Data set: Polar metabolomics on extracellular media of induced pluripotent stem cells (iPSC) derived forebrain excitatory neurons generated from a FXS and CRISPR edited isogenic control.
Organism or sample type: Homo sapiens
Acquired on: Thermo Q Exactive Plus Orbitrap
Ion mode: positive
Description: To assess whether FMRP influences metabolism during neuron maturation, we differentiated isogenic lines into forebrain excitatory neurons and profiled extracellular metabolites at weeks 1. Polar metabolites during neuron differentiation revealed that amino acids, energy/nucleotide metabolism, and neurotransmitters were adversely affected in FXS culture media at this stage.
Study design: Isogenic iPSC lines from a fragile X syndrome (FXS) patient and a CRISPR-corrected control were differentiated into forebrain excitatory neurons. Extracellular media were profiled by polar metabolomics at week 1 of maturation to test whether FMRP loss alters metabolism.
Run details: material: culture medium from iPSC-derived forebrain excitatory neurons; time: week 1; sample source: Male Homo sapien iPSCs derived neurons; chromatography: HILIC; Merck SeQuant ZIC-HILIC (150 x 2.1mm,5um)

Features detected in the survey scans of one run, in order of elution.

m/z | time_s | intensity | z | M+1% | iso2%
226.107 | 463 | 4.0e4 | - | - | -
326.082 | 464 | 2.6e5 | - | - | -
347.094 | 464 | 2.0e5 | - | - | -
428.276 | 464 | 6.7e4 | - | - | -
292.035 | 464 | 5.9e4 | - | - | -
103.087 | 464 | 5.1e4 | - | - | -
461.105 | 464 | 4.4e4 | - | - | -
320.074 | 466 | 1.2e5 | - | - | -
515.188 | 466 | 1.1e5 | - | - | -
118.083 | 466 | 8.9e4 | - | - | -
91.095 | 466 | 6.2e4 | - | - | -
168.113 | 466 | 4.4e4 | - | - | -
187.144 | 466 | 3.9e4 | - | - | -
119.093 | 466 | 3.2e4 | - | - | -
120.061 | 467 | 2.5e5 | - | - | -
182.085 | 467 | 2.3e5 | - | - | -
198.043 | 467 | 1.2e5 | - | - | -
163.098 | 467 | 8.0e4 | - | - | -
118.075 | 467 | 7.5e4 | - | - | -
236.081 | 467 | 7.3e4 | - | - | -
186.160 | 467 | 6.4e4 | - | - | -
445.128 | 467 | 5.7e4 | - | - | -
174.087 | 467 | 4.9e4 | - | - | -
120.060 | 469 | 3.9e5 | - | - | -
180.102 | 469 | 1.1e5 | - | - | -
212.128 | 469 | 8.6e4 | - | - | -
220.040 | 469 | 7.2e4 | - | - | -
393.117 | 469 | 6.4e4 | - | - | -
163.133 | 469 | 6.1e4 | - | - | -
199.108 | 469 | 5.4e4 | - | - | -
128.954 | 469 | 4.3e4 | - | - | -
423.146 | 469 | 4.3e4 | - | - | -
120.081 | 470 | 4.3e5 | - | - | -
217.062 | 470 | 3.7e5 | - | - | -
195.080 | 470 | 2.5e5 | - | - | -
283.075 | 470 | 1.5e5 | - | - | -
120.075 | 470 | 1.1e5 | - | - | -
440.092 | 470 | 1.0e5 | - | - | -
388.342 | 470 | 5.4e4 | - | - | -
222.116 | 472 | 3.6e5 | - | - | -
305.069 | 472 | 2.0e5 | - | - | -
381.153 | 472 | 1.1e5 | - | - | -
233.044 | 472 | 9.4e4 | - | - | -
220.061 | 472 | 7.0e4 | - | - | -
76.040 | 472 | 6.0e4 | - | - | -
181.097 | 472 | 5.4e4 | - | - | -
162.116 | 472 | 5.3e4 | - | - | -
288.192 | 472 | 4.8e4 | - | - | -
166.123 | 472 | 4.5e4 | - | - | -
187.108 | 472 | 4.4e4 | - | - | -
230.045 | 473 | 4.4e5 | - | - | -
214.067 | 473 | 4.0e5 | - | - | -
98.060 | 473 | 3.6e5 | - | - | -
391.101 | 473 | 3.3e5 | - | - | -
396.128 | 473 | 2.7e5 | - | - | -
198.080 | 473 | 1.7e5 | - | - | -
206.991 | 473 | 1.3e5 | - | - | -
424.115 | 473 | 1.3e5 | - | - | -
402.133 | 473 | 1.3e5 | - | - | -
261.121 | 473 | 1.3e5 | - | - | -
414.101 | 473 | 1.3e5 | - | - | -
196.039 | 473 | 1.3e5 | - | - | -
173.041 | 473 | 1.2e5 | - | - | -
317.134 | 473 | 1.1e5 | - | - | -
245.056 | 473 | 1.0e5 | - | - | -
295.043 | 473 | 9.8e4 | - | - | -
77.071 | 473 | 9.5e4 | - | - | -
537.156 | 473 | 9.3e4 | - | - | -
261.093 | 473 | 9.2e4 | - | - | -
277.070 | 473 | 9.2e4 | - | - | -
89.108 | 473 | 9.0e4 | - | - | -
458.065 | 473 | 8.5e4 | - | - | -
158.118 | 473 | 8.1e4 | - | - | -
240.095 | 473 | 8.0e4 | - | - | -
223.075 | 473 | 7.5e4 | - | - | -
390.105 | 473 | 7.4e4 | - | - | -
366.109 | 473 | 7.1e4 | - | - | -
226.118 | 473 | 7.0e4 | - | - | -
112.076 | 473 | 6.9e4 | - | - | -
416.097 | 473 | 6.6e4 | - | - | -
272.999 | 473 | 6.5e4 | - | - | -
147.085 | 473 | 5.8e4 | - | - | -
154.053 | 473 | 5.7e4 | - | - | -
571.107 | 473 | 5.6e4 | - | - | -
423.183 | 473 | 5.4e4 | - | - | -
502.276 | 473 | 5.1e4 | - | - | -
121.063 | 474 | 4.0e5 | - | - | -
124.079 | 474 | 3.7e5 | - | - | -
145.134 | 474 | 3.2e5 | - | - | -
161.092 | 474 | 3.1e5 | - | - | -
190.051 | 474 | 3.0e5 | - | - | -
216.066 | 474 | 3.0e5 | - | - | -
132.076 | 474 | 2.6e5 | - | - | -
375.117 | 474 | 2.4e5 | - | - | -
251.017 | 474 | 1.9e5 | - | - | -
213.094 | 474 | 1.7e5 | - | - | -
316.100 | 474 | 1.4e5 | - | - | -
103.052 | 474 | 1.4e5 | - | - | -
283.132 | 474 | 1.4e5 | - | - | -
206.025 | 474 | 1.2e5 | - | - | -
